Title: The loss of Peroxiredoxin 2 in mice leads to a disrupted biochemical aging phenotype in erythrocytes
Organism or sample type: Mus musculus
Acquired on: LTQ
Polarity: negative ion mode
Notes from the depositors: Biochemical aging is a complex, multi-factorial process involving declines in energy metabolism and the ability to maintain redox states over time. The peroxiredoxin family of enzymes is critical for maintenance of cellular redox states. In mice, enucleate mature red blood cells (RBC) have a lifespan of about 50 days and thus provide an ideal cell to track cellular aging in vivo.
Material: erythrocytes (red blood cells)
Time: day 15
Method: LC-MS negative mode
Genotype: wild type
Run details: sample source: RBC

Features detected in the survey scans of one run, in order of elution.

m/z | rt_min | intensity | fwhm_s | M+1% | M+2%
100.2 | 6.00 | 4.1e3 | 24 | - | -
808.8 | 6.00 | 3.9e3 | 3 | - | -
654.1 | 6.00 | 3.4e3 | 3 | - | -
287.4 | 6.00 | 3.4e3 | 12 | - | -
236.3 | 6.00 | 2.8e3 | 6 | - | -
628.3 | 6.00 | 2.3e3 | 3 | - | -
920.4 | 6.00 | 1.9e3 | 4 | - | -
571.0 | 6.01 | 1.2e4 | 3 | - | -
889.1 | 6.01 | 7.3e3 | 4 | - | -
667.6 | 6.01 | 5.5e3 | 3 | - | -
366.5 | 6.01 | 5.2e3 | 8 | - | -
793.6 | 6.01 | 4.7e3 | 7 | - | -
439.4 | 6.01 | 4.6e3 | 14 | - | -
689.7 | 6.01 | 4.4e3 | 5 | - | -
457.0 | 6.01 | 4.2e3 | 5 | - | -
416.2 | 6.01 | 3.9e3 | 11 | - | -
608.6 | 6.01 | 3.4e3 | 3 | - | -
408.0 | 6.01 | 3.3e3 | 3 | - | -
464.5 | 6.02 | 1.1e4 | 3 | - | -
723.5 | 6.02 | 1.0e4 | 3 | - | -
169.2 | 6.02 | 7.2e3 | 23 | - | -
676.1 | 6.02 | 6.0e3 | 5 | - | -
609.5 | 6.02 | 5.8e3 | 5 | - | -
416.6 | 6.02 | 4.7e3 | 3 | - | -
565.5 | 6.02 | 4.2e3 | 6 | - | -
258.5 | 6.02 | 4.0e3 | 4 | - | -
737.4 | 6.02 | 3.9e3 | 2 | - | -
432.5 | 6.02 | 3.5e3 | 10 | - | -
338.2 | 6.02 | 3.5e3 | 5 | - | -
707.9 | 6.02 | 3.3e3 | 2 | - | -
674.7 | 6.02 | 2.7e3 | 8 | - | -
457.3 | 6.02 | 2.7e3 | 3 | - | -
643.6 | 6.02 | 2.3e3 | 3 | - | -
908.2 | 6.02 | 2.2e3 | 4 | - | -
488.9 | 6.02 | 2.1e3 | 4 | - | -
773.5 | 6.02 | 1.1e4 | 8 | - | -
226.2 | 6.02 | 4.5e3 | 17 | - | -
154.2 | 6.02 | 3.9e3 | 9 | - | -
433.6 | 6.02 | 3.9e3 | 2 | - | -
512.5 | 6.02 | 3.5e3 | 4 | - | -
429.2 | 6.02 | 3.3e3 | 5 | - | -
617.4 | 6.02 | 2.3e3 | 6 | - | -
632.8 | 6.02 | 2.1e3 | 4 | - | -
232.1 | 6.03 | 8.7e3 | 14 | - | -
877.6 | 6.03 | 6.3e3 | 15 | - | -
722.6 | 6.03 | 6.2e3 | 6 | - | -
431.4 | 6.03 | 6.0e3 | 11 | - | -
538.4 | 6.03 | 3.8e3 | 2 | - | -
824.4 | 6.03 | 3.8e3 | 5 | - | -
869.3 | 6.03 | 3.5e3 | 10 | - | -
506.0 | 6.04 | 1.1e4 | 2 | - | -
419.7 | 6.04 | 7.3e3 | 6 | - | -
905.6 | 6.04 | 5.8e3 | 2 | - | -
168.2 | 6.04 | 5.5e3 | 22 | - | -
620.0 | 6.04 | 4.6e3 | 4 | - | -
880.7 | 6.04 | 4.6e3 | 6 | - | -
504.9 | 6.04 | 4.1e3 | 5 | - | -
901.6 | 6.04 | 4.1e3 | 9 | - | -
810.5 | 6.04 | 4.0e3 | 32 | - | -
853.6 | 6.04 | 3.8e3 | 4 | - | -
736.5 | 6.04 | 3.5e3 | 3 | - | -
247.2 | 6.04 | 3.5e3 | 14 | - | -
524.5 | 6.04 | 2.1e3 | 2 | - | -
871.4 | 6.04 | 9.1e3 | 7 | - | -
393.0 | 6.04 | 6.4e3 | 3 | - | -
180.1 | 6.04 | 5.7e3 | 35 | - | -
668.9 | 6.04 | 5.0e3 | 6 | - | -
658.7 | 6.04 | 4.4e3 | 11 | - | -
724.8 | 6.04 | 4.0e3 | 4 | - | -
217.2 | 6.04 | 3.2e3 | 16 | - | -
495.3 | 6.04 | 2.0e3 | 5 | - | -
826.5 | 6.04 | 1.7e3 | 3 | - | -
395.5 | 6.05 | 7.7e3 | 7 | - | -
689.4 | 6.05 | 7.2e3 | 3 | - | -
225.2 | 6.05 | 6.2e3 | 16 | - | -
691.9 | 6.05 | 5.7e3 | 3 | - | -
721.7 | 6.05 | 5.7e3 | 9 | - | -
695.0 | 6.05 | 5.4e3 | 5 | - | -
841.7 | 6.05 | 4.2e3 | 6 | - | -
323.4 | 6.05 | 3.7e3 | 9 | - | -
235.2 | 6.05 | 3.1e3 | 6 | - | -
747.8 | 6.05 | 2.5e3 | 4 | - | -
276.5 | 6.06 | 1.0e4 | 3 | - | -
111.2 | 6.06 | 7.1e3 | 7 | - | -
291.4 | 6.06 | 4.5e3 | 7 | - | -
265.3 | 6.06 | 3.6e3 | 5 | - | -
292.2 | 6.06 | 3.2e3 | 3 | - | -
596.7 | 6.06 | 2.5e3 | 4 | - | -
261.3 | 6.06 | 1.2e4 | 3 | - | -
889.9 | 6.06 | 8.6e3 | 3 | - | -
152.2 | 6.06 | 7.7e3 | 55 | - | -
709.3 | 6.06 | 6.3e3 | 5 | - | -
805.4 | 6.06 | 5.6e3 | 5 | - | -
452.4 | 6.06 | 4.6e3 | 4 | - | -
879.3 | 6.06 | 4.2e3 | 8 | - | -
914.3 | 6.06 | 3.8e3 | 6 | - | -
268.4 | 6.06 | 3.2e3 | 7 | - | -
273.2 | 6.06 | 2.7e3 | 9 | - | -
234.2 | 6.06 | 2.3e3 | 3 | - | -
228.3 | 6.07 | 9.3e3 | 14 | - | -
710.3 | 6.07 | 6.4e3 | 2 | - | -
862.7 | 6.07 | 5.8e3 | 5 | - | -
610.4 | 6.07 | 5.2e3 | 8 | - | -
399.8 | 6.07 | 5.0e3 | 1 | - | -
815.7 | 6.07 | 3.7e3 | 8 | - | -
204.5 | 6.07 | 3.7e3 | 3 | - | -
305.3 | 6.07 | 3.5e3 | 12 | - | -
411.3 | 6.07 | 3.4e3 | 2 | - | -
379.5 | 6.07 | 3.3e3 | 3 | - | -
705.6 | 6.07 | 3.3e3 | 7 | - | -
260.3 | 6.07 | 3.2e3 | 6 | - | -
558.5 | 6.07 | 2.2e3 | 4 | - | -
506.5 | 6.08 | 1.2e4 | 5 | - | -
837.3 | 6.08 | 1.2e4 | 9 | - | -
872.9 | 6.08 | 9.8e3 | 2 | - | -
621.7 | 6.08 | 8.9e3 | 4 | - | -
596.0 | 6.08 | 7.2e3 | 5 | - | -
408.2 | 6.08 | 5.7e3 | 4 | - | -
209.1 | 6.08 | 5.6e3 | 9 | - | -
280.4 | 6.08 | 5.3e3 | 3 | - | -
883.6 | 6.08 | 5.0e3 | 4 | - | -
326.4 | 6.08 | 4.9e3 | 15 | - | -
413.1 | 6.08 | 4.8e3 | 17 | - | -
842.5 | 6.08 | 4.5e3 | 9 | - | -
568.9 | 6.08 | 4.4e3 | 5 | - | -
537.5 | 6.08 | 4.3e3 | 8 | - | -
391.5 | 6.08 | 3.9e3 | 4 | - | -
581.9 | 6.08 | 3.8e3 | 4 | - | -
688.6 | 6.08 | 3.0e3 | 5 | - | -
562.6 | 6.08 | 2.5e3 | 12 | - | -
218.3 | 6.08 | 1.8e3 | 2 | - | -
264.3 | 6.09 | 9.1e3 | 8 | - | -
479.5 | 6.09 | 7.2e3 | 3 | - | -
355.2 | 6.09 | 6.0e3 | 6 | - | -
690.3 | 6.09 | 5.4e3 | 8 | - | -
565.7 | 6.09 | 5.4e3 | 14 | - | -
130.2 | 6.09 | 5.0e3 | 3 | - | -
749.6 | 6.09 | 4.3e3 | 4 | - | -
735.5 | 6.09 | 4.3e3 | 11 | - | -
707.1 | 6.09 | 4.1e3 | 6 | - | -
342.3 | 6.09 | 3.7e3 | 9 | - | -
224.2 | 6.09 | 3.5e3 | 11 | - | -
202.3 | 6.09 | 3.3e3 | 8 | - | -
503.4 | 6.09 | 3.2e3 | 3 | - | -
246.4 | 6.09 | 3.2e3 | 2 | - | -
828.0 | 6.09 | 3.1e3 | 4 | - | -
453.3 | 6.09 | 3.0e3 | 3 | - | -
352.7 | 6.09 | 1.3e4 | 2 | - | -
407.1 | 6.09 | 1.2e4 | 4 | - | -
804.3 | 6.09 | 9.2e3 | 16 | - | -
398.9 | 6.09 | 6.9e3 | 8 | - | -
507.4 | 6.09 | 6.7e3 | 6 | - | -
477.3 | 6.09 | 6.5e3 | 3 | - | -
448.5 | 6.09 | 6.2e3 | 19 | - | -
622.7 | 6.09 | 5.8e3 | 5 | - | -
178.3 | 6.09 | 5.8e3 | 17 | - | -
285.4 | 6.09 | 5.5e3 | 11 | - | -
463.5 | 6.09 | 5.1e3 | 13 | - | -
266.5 | 6.09 | 4.8e3 | 3 | - | -
498.5 | 6.09 | 4.7e3 | 3 | - | -
724.0 | 6.09 | 4.7e3 | 6 | - | -
680.1 | 6.09 | 4.4e3 | 3 | - | -
595.0 | 6.09 | 4.0e3 | 5 | - | -
619.6 | 6.09 | 3.9e3 | 5 | - | -
140.3 | 6.09 | 3.9e3 | 8 | - | -
216.4 | 6.09 | 3.2e3 | 4 | - | -
370.6 | 6.09 | 2.9e3 | 6 | - | -
541.4 | 6.09 | 2.7e3 | 2 | - | -
430.5 | 6.09 | 2.5e3 | 4 | - | -
454.4 | 6.09 | 1.7e3 | 5 | - | -
807.5 | 6.10 | 1.1e4 | 5 | - | -
561.5 | 6.10 | 1.0e4 | 8 | - | -
719.6 | 6.10 | 9.3e3 | 34 | - | -
817.8 | 6.10 | 9.1e3 | 7 | - | -
666.6 | 6.10 | 8.7e3 | 9 | - | -
167.2 | 6.10 | 8.6e3 | 23 | - | -
708.9 | 6.10 | 6.8e3 | 5 | - | -
354.5 | 6.10 | 6.1e3 | 3 | - | -
270.4 | 6.10 | 6.1e3 | 9 | - | -
723.1 | 6.10 | 5.2e3 | 2 | - | -
608.7 | 6.10 | 4.8e3 | 4 | - | -
382.5 | 6.10 | 4.8e3 | 5 | - | -
778.7 | 6.10 | 4.8e3 | 9 | - | -
654.1 | 6.10 | 4.6e3 | 2 | - | -
176.1 | 6.10 | 4.6e3 | 12 | - | -
358.3 | 6.10 | 4.3e3 | 7 | - | -
715.5 | 6.10 | 4.0e3 | 10 | - | -
627.4 | 6.10 | 3.7e3 | 3 | - | -
389.1 | 6.10 | 3.7e3 | 11 | - | -
451.9 | 6.10 | 3.4e3 | 3 | - | -
337.1 | 6.10 | 3.2e3 | 4 | - | -
814.5 | 6.10 | 3.0e3 | 4 | - | -
434.5 | 6.10 | 2.8e3 | 4 | - | -
736.8 | 6.10 | 2.4e3 | 5 | - | -
642.3 | 6.10 | 2.2e3 | 6 | - | -
806.4 | 6.11 | 1.3e4 | 5 | 77 | -
392.5 | 6.11 | 8.5e3 | 14 | - | -
373.4 | 6.11 | 7.6e3 | 4 | - | -
212.2 | 6.11 | 7.2e3 | 6 | - | -
651.7 | 6.11 | 5.1e3 | 9 | - | -
